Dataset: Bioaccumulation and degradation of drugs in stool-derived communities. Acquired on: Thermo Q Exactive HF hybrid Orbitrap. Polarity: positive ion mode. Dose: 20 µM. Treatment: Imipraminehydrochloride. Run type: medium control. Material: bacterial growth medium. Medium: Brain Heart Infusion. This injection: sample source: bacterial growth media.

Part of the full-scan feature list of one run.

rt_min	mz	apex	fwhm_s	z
2.17	433.2450	9.1e5	5	1
2.17	413.2757	8.1e5	5	-
2.17	630.3636	7.1e5	4	-
2.17	507.2090	6.4e5	4	-
2.17	401.2761	6.0e5	4	-
2.17	255.1339	5.6e5	4	-
2.17	101.0713	5.4e5	5	-
2.17	414.1875	5.2e5	4	-
2.17	171.1129	4.9e5	9	-
2.17	253.1185	4.9e5	5	-
2.17	122.8198	4.5e5	2	-
2.17	236.1399	4.2e5	4	-
2.17	582.3970	3.9e5	2	-
2.17	269.1498	3.7e5	7	-
2.17	286.1761	3.5e5	6	-
2.18	631.3202	2.8e6	2	-
2.18	360.1951	2.6e6	8	1
2.18	386.1684	2.6e6	2	-
2.18	581.3660	2.2e6	2	1
2.18	657.3973	1.6e6	2	1
2.18	173.1285	1.6e6	3	-
2.18	126.0664	1.2e6	3	-
2.18	422.2397	8.9e5	3	-
2.18	732.4661	6.4e5	2	-
2.18	253.1544	5.3e5	4	-
2.18	220.1082	4.8e5	2	-
2.18	408.2492	4.8e5	3	-
2.18	224.1508	4.7e5	2	-
2.18	724.4027	4.7e5	3	-
2.18	425.2762	4.4e5	3	-
2.18	271.1402	4.4e5	4	-
2.18	314.1497	4.2e5	4	-
2.18	553.2986	4.2e5	5	-
2.18	170.0812	4.1e5	3	-
2.18	363.1916	3.2e5	3	-
2.19	393.2360	4.1e6	2	-
2.19	276.1709	3.5e6	2	-
2.19	221.1035	2.7e6	2	-
2.19	638.3876	1.9e6	2	-
2.19	282.1565	1.3e6	3	-
2.19	305.1498	1.1e6	2	-
2.19	225.1599	9.9e5	3	-
2.19	602.3668	9.5e5	3	1
2.19	315.1919	9.3e5	2	-
2.19	321.1449	7.8e5	2	-
2.19	60.5460	5.0e5	3	-
2.19	60.5469	3.8e5	3	-
2.19	207.0878	4.0e6	2	-
2.19	455.2619	3.4e6	2	1
2.19	229.0642	3.1e6	3	-
2.19	303.1064	3.0e6	2	-
2.19	376.1606	2.0e6	2	1
2.19	548.2580	1.4e6	2	-
2.19	259.1655	1.0e6	2	-
2.19	210.1602	9.5e5	2	-
2.19	414.2349	7.8e5	2	-
2.19	399.2730	7.6e5	2	-
2.19	618.3619	6.2e5	2	-
2.19	228.0690	6.0e5	2	-
2.19	339.1666	5.7e5	3	-
2.19	419.1907	5.4e5	2	-
2.19	317.1710	4.5e5	2	-
2.20	213.1235	4.2e6	3	1
2.20	115.0869	3.0e6	2	-
2.20	185.1286	2.6e6	2	1
2.20	153.0540	2.4e6	2	-
2.20	258.1087	1.7e6	2	-
2.20	461.3336	1.4e6	2	-
2.20	268.1041	1.2e6	2	-
2.20	225.0872	1.1e6	3	-
2.20	378.1661	1.1e6	2	-
2.20	428.2508	1.1e6	2	-
2.20	355.1614	1.0e6	2	-
2.20	547.2980	9.8e5	2	-
2.20	210.1107	8.3e5	2	-
2.20	441.2233	7.9e5	4	-
2.20	351.2027	7.6e5	2	-
2.20	302.1712	7.1e5	3	-
2.20	379.1977	7.1e5	2	-
2.20	259.1291	7.0e5	4	-
2.20	135.0303	6.9e5	2	-
2.20	99.3007	6.1e5	2	-
2.20	236.0588	5.8e5	4	-
2.20	170.0925	5.6e5	2	-
2.20	172.9565	5.5e5	3	-
2.20	349.1760	5.5e5	3	-
2.20	441.2465	5.2e5	2	-
2.20	240.1230	5.1e5	3	-
2.20	477.2708	4.8e5	5	-
2.20	720.3822	4.8e5	2	-
2.20	415.2193	4.6e5	4	-
2.20	442.2662	4.6e5	2	-
2.20	228.1346	4.5e5	4	-
2.20	394.1768	4.3e5	3	-
2.20	332.1820	4.1e5	2	-
2.20	62.0357	4.0e5	2	-
2.20	99.3027	3.9e5	2	-
2.20	153.0408	3.9e5	2	-
2.20	243.1343	3.7e5	5	-
2.20	314.2076	3.3e5	2	-
2.21	251.1141	3.3e6	2	-
2.21	404.1333	2.7e6	2	1
2.21	358.1431	2.4e6	3	1
2.21	604.3457	1.7e6	2	1
2.21	239.1391	1.7e6	3	-
2.21	240.1708	1.5e6	2	-
2.21	209.1286	1.5e6	5	-
2.21	271.1654	1.5e6	2	-
2.21	236.1759	1.3e6	2	-
2.21	181.0973	1.2e6	5	-
2.21	140.0819	1.2e6	2	-
2.21	346.2340	1.1e6	4	1
2.21	88.0761	1.1e6	2	-
2.21	335.1459	9.6e5	2	-
2.21	358.2086	9.0e5	2	-
2.21	185.0922	8.4e5	2	-
2.21	258.1339	7.1e5	3	-
2.21	250.1188	5.6e5	3	-
2.21	298.2280	5.5e5	2	-
2.21	150.0584	5.4e5	6	-
2.21	123.0555	5.4e5	5	-
2.21	145.1337	5.3e5	2	-
2.21	190.1076	5.1e5	3	-
2.21	232.1292	4.9e5	4	-
2.21	350.2077	4.9e5	3	-
2.21	182.0813	4.9e5	5	-
2.21	264.2435	4.8e5	2	-
2.21	322.1396	3.8e5	3	-
2.21	274.1400	3.8e5	2	-
2.21	273.1561	3.5e5	2	-
2.21	235.0749	1.9e6	3	-
2.21	429.2350	8.9e5	3	-
2.21	217.1184	8.7e5	3	-
2.21	484.3130	8.0e5	2	-
2.21	199.1079	4.6e5	7	-
2.21	183.0765	4.2e5	2	-
2.21	373.2450	3.6e5	2	-
2.21	275.1241	3.4e5	2	-
2.21	255.0802	3.4e5	2	-
2.22	344.1818	3.2e6	2	1
2.22	689.4351	2.6e6	3	1
2.22	345.2213	1.8e6	3	2
2.22	225.1236	1.5e6	3	-
2.22	203.1293	1.1e6	2	-
2.22	317.1820	1.0e6	2	-
2.22	232.1677	9.4e5	3	-
2.22	235.1441	8.7e5	2	-
2.22	193.0973	7.7e5	2	-
2.22	162.0762	7.0e5	3	-
2.22	219.0976	5.7e5	4	-
2.22	303.2111	5.0e5	3	-
2.22	291.1341	4.8e5	2	-
2.22	132.5722	4.5e5	2	-
2.22	189.1235	4.2e5	3	-
2.22	265.6527	4.0e5	2	-
2.22	483.2875	3.7e5	4	-
2.22	653.3397	3.4e5	3	-
2.23	233.1035	2.2e6	2	-
2.23	419.2322	1.7e6	3	1
2.23	228.1232	6.9e5	2	-
2.23	257.1737	3.2e5	2	-
2.23	713.0676	3.7e6	2	1
2.23	711.0706	2.6e6	2	-
2.23	338.1825	2.3e6	3	1
2.23	717.0616	1.7e6	2	-
2.23	709.0737	1.5e6	3	-
2.23	279.0979	1.1e6	2	1
2.23	474.2353	9.6e5	2	-
2.23	719.0587	6.7e5	2	-
2.23	446.0542	5.3e5	2	-
2.23	338.0505	4.9e5	2	-
2.23	499.0580	4.3e5	2	-
2.23	340.0476	4.2e5	2	-
2.24	343.1880	2.8e6	3	1
2.24	132.0657	2.7e6	3	-
2.24	63.5394	1.8e6	2	-
2.24	146.0813	1.6e6	3	-
2.24	329.1501	1.1e6	2	-
2.24	226.1186	5.5e5	3	-
2.24	334.1400	5.0e5	2	-
2.24	501.0548	3.6e5	2	-
2.24	444.0569	3.6e5	2	-
2.24	497.0608	3.4e5	2	-
2.25	202.0824	2.6e6	2	-
2.25	160.1082	2.4e6	2	-
2.25	247.1080	2.4e6	2	-
2.25	490.2762	1.2e6	4	-
2.25	185.0557	1.1e6	2	-
2.25	213.0871	8.4e5	3	-
2.25	229.0834	6.8e5	2	-
2.25	130.0501	5.7e5	6	-
2.25	445.3023	4.0e5	3	-
2.25	136.0758	3.6e5	7	-
2.25	279.1375	4.5e6	2	1
2.25	375.1913	1.3e6	2	-
2.25	336.1920	1.2e6	4	-
2.25	253.0295	1.1e6	2	-
2.25	332.1275	7.3e5	2	-
2.25	496.2765	5.0e5	3	-
2.25	70.0657	4.2e5	7	-
